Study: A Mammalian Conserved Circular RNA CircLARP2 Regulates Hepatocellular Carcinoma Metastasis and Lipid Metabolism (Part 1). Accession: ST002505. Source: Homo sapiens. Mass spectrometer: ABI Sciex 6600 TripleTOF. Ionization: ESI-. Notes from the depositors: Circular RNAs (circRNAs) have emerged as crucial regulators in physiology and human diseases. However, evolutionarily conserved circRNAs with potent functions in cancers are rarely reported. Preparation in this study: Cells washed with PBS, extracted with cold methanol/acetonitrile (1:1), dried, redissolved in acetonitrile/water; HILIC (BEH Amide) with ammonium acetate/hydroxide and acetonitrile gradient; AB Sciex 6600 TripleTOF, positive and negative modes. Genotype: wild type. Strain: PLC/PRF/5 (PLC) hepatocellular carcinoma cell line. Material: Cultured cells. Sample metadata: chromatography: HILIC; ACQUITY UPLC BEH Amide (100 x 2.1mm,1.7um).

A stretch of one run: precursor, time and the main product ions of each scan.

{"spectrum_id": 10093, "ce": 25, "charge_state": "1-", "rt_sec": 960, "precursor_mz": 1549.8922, "msms": {"96.1192": 56, "120.3261": 64, "122.6161": 75, "138.0387": 60, "157.6897": 64, "191.4042": 69, "217.7907": 77, "253.2194": 75, "412.9366": 100}}

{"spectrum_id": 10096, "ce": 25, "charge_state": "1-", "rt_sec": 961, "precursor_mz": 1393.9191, "msms": {"78.9581": 5, "152.9953": 22, "227.2015": 5, "253.2180": 100, "254.9445": 4, "255.2340": 3, "279.2332": 9, "281.2494": 27, "389.2112": 22, "417.2438": 4, "801.4124": 18, "829.4447": 20, "1393.9204": 42}}

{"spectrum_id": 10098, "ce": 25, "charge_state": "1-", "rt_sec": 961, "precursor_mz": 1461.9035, "msms": {"78.9582": 17, "152.9953": 29, "215.9427": 9, "253.2175": 100, "279.2328": 19, "281.2493": 29, "382.1895": 8, "389.2126": 15, "507.9830": 9, "801.4174": 14, "829.4499": 13, "1143.2075": 9, "1257.4562": 9, "1393.9171": 66}}

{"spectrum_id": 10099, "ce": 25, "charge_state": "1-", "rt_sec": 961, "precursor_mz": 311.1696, "msms": {"146.9606": 8, "174.9559": 100, "223.0403": 11, "241.0505": 8, "242.9433": 2, "267.0310": 12, "301.9548": 3, "311.1692": 65}}

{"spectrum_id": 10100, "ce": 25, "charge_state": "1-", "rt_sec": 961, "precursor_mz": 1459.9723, "msms": {"78.9580": 64, "100.9424": 27, "152.9957": 100, "239.9173": 34, "253.2187": 88, "267.2339": 48, "281.2503": 73, "285.3322": 29, "485.5828": 39, "543.5607": 35, "594.2006": 34, "732.6506": 32, "864.4531": 33, "1019.8113": 35}}

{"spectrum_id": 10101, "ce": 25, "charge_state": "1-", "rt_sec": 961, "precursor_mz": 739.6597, "msms": {"119.0218": 41, "142.0552": 35, "147.1212": 38, "263.1829": 37, "301.9034": 100}}

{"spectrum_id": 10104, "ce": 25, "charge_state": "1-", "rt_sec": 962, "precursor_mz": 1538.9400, "msms": {"86.2745": 78, "130.4984": 81, "157.6666": 72, "393.1655": 83, "636.5090": 79, "817.8361": 90, "1120.1361": 100, "1369.1704": 88}}

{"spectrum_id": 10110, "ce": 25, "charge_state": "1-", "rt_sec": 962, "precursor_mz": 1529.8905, "msms": {"81.5486": 32, "127.7682": 35, "163.7127": 34, "170.0985": 37, "215.0784": 78, "246.1903": 46, "253.2179": 100, "279.2346": 56, "283.9552": 41, "306.5839": 40, "513.2191": 47, "1393.9364": 66}}

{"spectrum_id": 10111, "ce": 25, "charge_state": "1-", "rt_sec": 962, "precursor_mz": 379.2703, "msms": {"174.9558": 100, "180.0396": 5, "242.9443": 14, "311.1693": 14}}

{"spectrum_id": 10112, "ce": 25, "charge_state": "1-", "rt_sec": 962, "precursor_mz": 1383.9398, "msms": {"78.9577": 42, "124.8967": 34, "136.1660": 32, "152.9958": 91, "253.2176": 100, "279.2354": 45, "301.9044": 82, "402.4088": 35, "726.3005": 39, "1362.3057": 47}}

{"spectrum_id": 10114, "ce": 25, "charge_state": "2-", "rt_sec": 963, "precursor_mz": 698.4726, "msms": {"89.1474": 19, "107.0665": 14, "150.6242": 14, "161.9570": 14, "183.7328": 15, "206.9140": 16, "245.5013": 14, "253.2175": 100, "279.2343": 69, "281.2486": 58, "347.1210": 16, "425.1168": 16, "543.6360": 18, "673.6163": 16}}

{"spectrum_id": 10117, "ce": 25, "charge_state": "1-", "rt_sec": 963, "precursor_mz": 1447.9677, "msms": {"78.9582": 49, "152.9955": 94, "253.2180": 93, "279.2339": 100, "281.2497": 70, "303.2340": 31, "389.2113": 37, "407.2220": 12, "415.2263": 33, "417.2428": 13, "671.4725": 16, "697.4824": 11, "719.4693": 12, "1447.9658": 24}}

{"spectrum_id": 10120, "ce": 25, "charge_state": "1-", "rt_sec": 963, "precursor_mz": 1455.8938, "msms": {"81.9814": 47, "97.1133": 46, "146.0878": 45, "215.0873": 100, "276.9526": 50, "436.9935": 75, "506.5061": 52, "1308.9629": 54}}

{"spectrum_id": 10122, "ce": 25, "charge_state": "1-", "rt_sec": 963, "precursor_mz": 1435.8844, "msms": {"78.9582": 26, "79.9474": 12, "152.9957": 52, "253.2182": 100, "267.2341": 32, "270.8140": 13, "279.2330": 74, "281.2502": 38, "389.2113": 29, "415.2314": 28}}

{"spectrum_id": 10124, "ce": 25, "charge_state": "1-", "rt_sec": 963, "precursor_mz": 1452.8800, "msms": {"76.0822": 33, "83.9060": 31, "134.1688": 29, "253.2195": 37, "301.9477": 100, "651.1248": 37, "1125.9000": 33}}

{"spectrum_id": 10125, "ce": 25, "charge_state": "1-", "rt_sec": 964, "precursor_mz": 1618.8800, "msms": {"126.4113": 83, "136.9646": 94, "205.3354": 100, "216.4051": 96, "232.0417": 87, "234.3732": 87, "270.3098": 87, "375.1240": 77, "378.5136": 73, "665.8339": 86, "900.5267": 99, "1091.7358": 84}}

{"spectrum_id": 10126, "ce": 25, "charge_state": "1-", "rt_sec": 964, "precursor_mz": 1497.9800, "msms": {"96.0056": 43, "137.9136": 37, "179.8070": 43, "217.7933": 43, "279.2345": 100, "578.7119": 44, "1166.2369": 41}}

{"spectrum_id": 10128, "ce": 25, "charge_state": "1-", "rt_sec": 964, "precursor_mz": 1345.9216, "msms": {"78.9582": 29, "152.9953": 51, "227.2021": 32, "253.2181": 100, "255.2344": 20, "281.2505": 23, "363.1957": 13, "389.2110": 31, "407.2224": 13, "417.2411": 8, "617.4182": 10, "643.4332": 13, "645.4542": 13, "1345.9207": 19}}

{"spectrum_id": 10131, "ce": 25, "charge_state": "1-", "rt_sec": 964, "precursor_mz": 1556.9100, "msms": {"93.6725": 28, "95.3891": 23, "120.1954": 27, "152.9951": 55, "185.3288": 26, "202.5730": 25, "218.3510": 34, "220.9709": 26, "224.5457": 26, "253.2184": 100, "254.2210": 35, "279.2333": 56, "1046.8853": 28, "1420.9398": 87}}

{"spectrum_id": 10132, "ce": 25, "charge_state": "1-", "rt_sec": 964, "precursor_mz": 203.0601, "msms": {"99.9249": 6, "104.9149": 3, "114.9377": 13, "115.9196": 5, "116.9278": 3, "118.9656": 10, "121.0284": 3, "156.9993": 5, "158.9979": 6, "160.8920": 10, "161.0129": 100, "203.0604": 34}}

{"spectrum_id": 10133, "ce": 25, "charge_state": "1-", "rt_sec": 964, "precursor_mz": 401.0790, "msms": {"112.9848": 38, "116.0083": 14, "172.0860": 14, "206.0651": 13, "301.9528": 29, "313.0995": 52, "331.1086": 100, "357.0905": 76}}

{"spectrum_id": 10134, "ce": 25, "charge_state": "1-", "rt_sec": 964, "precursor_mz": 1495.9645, "msms": {"152.9956": 55, "255.1972": 34, "279.2335": 100, "281.2501": 75, "358.7614": 38, "376.3821": 43, "860.4016": 38, "1160.4393": 44, "1495.9456": 54}}

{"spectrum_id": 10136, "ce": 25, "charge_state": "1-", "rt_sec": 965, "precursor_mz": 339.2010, "msms": {"167.0868": 4, "203.9352": 4, "206.1865": 4, "206.9282": 3, "234.9064": 4, "266.8499": 3, "301.9536": 8, "339.2006": 100}}

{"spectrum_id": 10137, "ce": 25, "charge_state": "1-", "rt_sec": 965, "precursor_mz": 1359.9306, "msms": {"78.9582": 45, "83.0855": 18, "152.9949": 52, "232.2850": 22, "253.2186": 100, "281.2500": 46, "305.3152": 22, "345.7296": 20, "389.2136": 46, "403.2254": 22, "752.1235": 22, "1234.4861": 23, "1359.9152": 35}}

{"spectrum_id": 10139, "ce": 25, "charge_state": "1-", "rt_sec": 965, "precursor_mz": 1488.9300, "msms": {"78.9585": 12, "152.9955": 30, "220.1612": 8, "253.2181": 100, "254.2215": 22, "279.2330": 43, "280.2375": 15, "281.2499": 28, "282.2510": 12, "389.2119": 15, "664.0490": 8, "830.4441": 10, "910.5337": 10, "1420.9441": 84}}

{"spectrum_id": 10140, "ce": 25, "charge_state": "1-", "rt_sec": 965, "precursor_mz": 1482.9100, "msms": {"91.9990": 46, "152.9975": 65, "228.1324": 56, "253.2191": 89, "279.2341": 80, "344.9471": 100, "436.9947": 98, "1023.1735": 78}}

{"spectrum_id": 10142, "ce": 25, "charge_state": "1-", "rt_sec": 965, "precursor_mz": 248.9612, "msms": {"112.9849": 100, "180.9734": 2}}

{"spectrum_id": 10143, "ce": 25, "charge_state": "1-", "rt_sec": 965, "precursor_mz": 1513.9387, "msms": {"78.9583": 12, "84.8118": 9, "99.0896": 9, "109.4521": 9, "152.9951": 49, "253.2176": 77, "279.2343": 100, "281.2489": 56, "415.2279": 22, "827.4267": 20, "855.4535": 14, "1036.5699": 11, "1213.0105": 10, "1445.9573": 60}}

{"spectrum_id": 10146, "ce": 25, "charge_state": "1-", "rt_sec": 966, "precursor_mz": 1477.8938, "msms": {"152.9951": 67, "236.2998": 34, "253.2178": 87, "279.2343": 62, "301.9510": 100, "389.2061": 42, "473.0854": 36, "1018.2330": 31, "1082.2744": 33}}

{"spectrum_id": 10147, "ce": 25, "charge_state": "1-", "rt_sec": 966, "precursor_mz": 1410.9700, "msms": {"78.9581": 35, "152.9952": 100, "158.9059": 33, "253.2179": 94, "267.2314": 45, "301.9543": 53, "343.3760": 39, "389.2109": 37, "419.2211": 39, "479.2688": 31, "961.1672": 37}}
